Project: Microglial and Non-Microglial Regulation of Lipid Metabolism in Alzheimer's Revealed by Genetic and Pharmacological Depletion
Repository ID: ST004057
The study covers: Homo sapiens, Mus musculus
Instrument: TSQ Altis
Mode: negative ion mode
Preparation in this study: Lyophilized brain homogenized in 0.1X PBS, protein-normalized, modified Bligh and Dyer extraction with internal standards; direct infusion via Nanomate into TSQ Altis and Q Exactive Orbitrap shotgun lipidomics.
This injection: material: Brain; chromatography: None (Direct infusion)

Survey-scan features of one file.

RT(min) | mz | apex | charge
0.56 | 624.1 | 4.0e4 | -
0.56 | 753.7 | 3.9e4 | -
0.56 | 808.5 | 3.8e4 | -
0.56 | 654.4 | 3.8e4 | -
0.56 | 718.7 | 3.4e4 | -
0.56 | 993.7 | 2.9e4 | -
0.56 | 639.7 | 2.8e4 | -
0.56 | 734.1 | 2.5e4 | -
0.56 | 925.2 | 2.5e4 | -
0.56 | 702.1 | 2.4e4 | -
0.56 | 904.4 | 2.4e4 | -
0.56 | 828.7 | 2.3e4 | -
0.56 | 698.3 | 2.2e4 | -
0.56 | 706.7 | 2.1e4 | -
0.56 | 992.7 | 1.9e4 | -
0.57 | 796.1 | 6.7e4 | -
0.57 | 842.3 | 5.1e4 | -
0.57 | 850.4 | 4.1e4 | -
0.57 | 673.1 | 3.6e4 | -
0.57 | 804.4 | 3.2e4 | 1
0.57 | 934.4 | 3.2e4 | 1
0.57 | 875.6 | 3.1e4 | -
0.57 | 798.7 | 2.9e4 | -
0.57 | 761.0 | 2.9e4 | -
0.57 | 806.0 | 2.8e4 | -
0.57 | 815.6 | 2.6e4 | -
0.57 | 605.1 | 2.6e4 | -
0.57 | 807.5 | 2.6e4 | -
0.57 | 672.3 | 2.6e4 | -
0.57 | 758.1 | 2.5e4 | -
0.57 | 743.5 | 2.4e4 | -
0.57 | 958.4 | 2.2e4 | -
0.57 | 699.1 | 2.2e4 | -
0.57 | 877.7 | 2.1e4 | -
0.57 | 649.2 | 2.1e4 | -
0.57 | 917.7 | 2.0e4 | -
0.59 | 730.4 | 3.8e4 | -
0.59 | 683.2 | 3.8e4 | -
0.59 | 881.3 | 3.5e4 | -
0.59 | 666.7 | 3.5e4 | -
0.59 | 972.7 | 3.4e4 | -
0.59 | 749.5 | 2.8e4 | -
0.59 | 884.2 | 2.6e4 | -
0.59 | 638.1 | 2.5e4 | -
0.59 | 979.4 | 2.4e4 | -
0.59 | 902.9 | 2.0e4 | -
0.59 | 611.1 | 1.9e4 | -
0.60 | 794.3 | 8.4e4 | -
0.60 | 950.4 | 5.5e4 | -
0.60 | 790.1 | 4.1e4 | -
0.60 | 830.5 | 3.3e4 | -
0.60 | 882.4 | 3.3e4 | -
0.60 | 778.7 | 2.8e4 | 1
0.60 | 942.0 | 2.8e4 | -
0.60 | 658.6 | 2.5e4 | -
0.60 | 866.0 | 2.5e4 | -
0.60 | 965.3 | 2.3e4 | 1
0.60 | 929.1 | 2.3e4 | -
0.60 | 621.0 | 2.3e4 | -
0.60 | 959.3 | 2.2e4 | -
0.60 | 783.6 | 2.2e4 | -
0.60 | 938.1 | 2.1e4 | -
0.60 | 703.0 | 2.1e4 | -
0.61 | 643.0 | 4.0e4 | -
0.61 | 600.4 | 3.8e4 | -
0.61 | 806.6 | 3.1e4 | -
0.61 | 823.3 | 2.9e4 | -
0.61 | 688.7 | 2.9e4 | -
0.61 | 920.8 | 2.9e4 | -
0.61 | 998.0 | 2.7e4 | -
0.61 | 613.5 | 2.3e4 | -
0.61 | 786.1 | 2.3e4 | -
0.61 | 888.8 | 2.2e4 | 1
0.61 | 970.9 | 2.2e4 | -
0.61 | 780.8 | 2.1e4 | -
0.61 | 948.7 | 2.1e4 | -
0.61 | 634.5 | 2.1e4 | -
0.61 | 918.7 | 2.0e4 | -
0.63 | 784.4 | 5.1e4 | -
0.63 | 679.3 | 5.0e4 | 1
0.63 | 885.1 | 3.8e4 | -
0.63 | 900.4 | 3.4e4 | 1
0.63 | 868.5 | 3.3e4 | -
0.63 | 908.5 | 3.1e4 | -
0.63 | 827.3 | 3.1e4 | -
0.63 | 777.2 | 3.0e4 | -
0.63 | 767.0 | 3.0e4 | -
0.63 | 633.2 | 2.9e4 | 1
0.63 | 770.7 | 2.8e4 | -
0.63 | 850.7 | 2.6e4 | -
0.63 | 990.9 | 2.4e4 | -
0.63 | 961.9 | 2.4e4 | -
0.63 | 737.3 | 2.4e4 | -
0.63 | 695.0 | 2.3e4 | -
0.63 | 886.4 | 2.2e4 | -
0.63 | 934.8 | 2.1e4 | -
0.63 | 700.2 | 2.1e4 | -
0.63 | 723.6 | 2.0e4 | -
0.64 | 773.0 | 6.2e4 | -
0.64 | 626.8 | 6.1e4 | -
0.64 | 636.2 | 3.8e4 | -
0.64 | 641.2 | 3.7e4 | -
0.64 | 635.2 | 2.9e4 | -
0.64 | 839.0 | 2.9e4 | -
0.64 | 754.8 | 2.9e4 | -
0.64 | 841.8 | 2.7e4 | -
0.64 | 735.0 | 2.7e4 | -
0.64 | 984.3 | 2.7e4 | -
0.64 | 700.8 | 2.7e4 | -
0.64 | 902.5 | 2.6e4 | -
0.64 | 829.5 | 2.6e4 | -
0.64 | 631.5 | 2.3e4 | -
0.64 | 766.2 | 2.2e4 | -
0.64 | 865.4 | 2.1e4 | -
0.64 | 763.8 | 2.0e4 | -
0.65 | 752.4 | 3.9e4 | -
0.65 | 833.1 | 3.9e4 | -
0.65 | 788.2 | 3.6e4 | -
0.65 | 732.0 | 3.1e4 | -
0.65 | 826.4 | 3.0e4 | -
0.65 | 843.2 | 3.0e4 | -
0.65 | 673.4 | 3.0e4 | -
0.65 | 715.2 | 2.4e4 | -
0.65 | 844.8 | 2.3e4 | 1
0.65 | 907.0 | 2.2e4 | -
0.65 | 741.2 | 1.9e4 | -
0.67 | 689.2 | 9.1e4 | -
0.67 | 625.1 | 6.4e4 | -
0.67 | 810.6 | 4.5e4 | -
0.67 | 919.7 | 3.9e4 | -
0.67 | 684.5 | 3.8e4 | -
0.67 | 863.3 | 3.7e4 | 1
0.67 | 943.3 | 3.6e4 | 1
0.67 | 733.1 | 3.2e4 | -
0.67 | 958.8 | 3.0e4 | -
0.67 | 918.3 | 3.0e4 | -
0.67 | 922.1 | 3.0e4 | -
0.67 | 629.7 | 2.8e4 | -
0.67 | 602.9 | 2.8e4 | -
0.67 | 782.7 | 2.8e4 | -
0.67 | 764.5 | 2.8e4 | -
0.67 | 717.1 | 2.7e4 | -
0.67 | 760.2 | 2.4e4 | -
0.67 | 809.3 | 2.3e4 | -
0.67 | 694.0 | 2.2e4 | -
0.68 | 822.4 | 4.4e4 | -
0.68 | 675.1 | 3.1e4 | -
0.68 | 813.3 | 3.0e4 | -
0.68 | 924.4 | 2.8e4 | -
0.68 | 912.9 | 2.3e4 | -
0.68 | 980.9 | 2.3e4 | -
0.68 | 873.1 | 2.3e4 | -
0.68 | 771.4 | 2.2e4 | -
0.68 | 611.7 | 2.2e4 | -
0.68 | 849.1 | 2.1e4 | -
0.69 | 776.2 | 3.7e4 | -
0.69 | 791.2 | 3.4e4 | 1
0.69 | 992.2 | 3.3e4 | -
0.69 | 862.7 | 3.2e4 | -
0.69 | 801.2 | 3.1e4 | -
0.69 | 921.3 | 3.1e4 | -
0.69 | 622.7 | 2.9e4 | -
0.69 | 982.7 | 2.8e4 | -
0.69 | 879.9 | 2.8e4 | -
0.69 | 659.3 | 2.7e4 | -
0.69 | 661.1 | 2.7e4 | 1
0.69 | 876.2 | 2.7e4 | -
0.69 | 631.8 | 2.6e4 | -
0.69 | 654.9 | 2.6e4 | -
0.69 | 692.1 | 2.4e4 | -
0.69 | 656.3 | 2.4e4 | -
0.69 | 803.1 | 2.4e4 | -
0.69 | 861.5 | 2.3e4 | -
0.69 | 677.1 | 2.2e4 | -
0.69 | 697.9 | 2.0e4 | -
0.71 | 725.1 | 3.8e4 | -
0.71 | 899.3 | 3.5e4 | -
0.71 | 857.0 | 3.4e4 | 1
0.71 | 800.4 | 3.4e4 | -
0.71 | 716.5 | 3.0e4 | -
0.71 | 866.5 | 2.6e4 | -
0.71 | 719.3 | 2.6e4 | -
0.71 | 700.3 | 2.6e4 | -
0.71 | 919.3 | 2.6e4 | -
0.71 | 923.3 | 2.6e4 | -
0.71 | 695.3 | 2.2e4 | -
0.71 | 924.9 | 2.2e4 | -
0.71 | 713.9 | 2.1e4 | -
0.71 | 828.3 | 2.1e4 | -
0.71 | 617.1 | 2.0e4 | -
0.71 | 853.0 | 1.9e4 | 1
0.72 | 774.3 | 7.8e4 | -
0.72 | 690.2 | 5.0e4 | 1
0.72 | 667.1 | 4.3e4 | 1
0.72 | 900.1 | 4.3e4 | -
0.72 | 772.1 | 4.0e4 | -
0.72 | 666.2 | 3.6e4 | -
0.72 | 788.5 | 3.3e4 | -
0.72 | 882.4 | 3.2e4 | -
0.72 | 988.3 | 3.2e4 | -
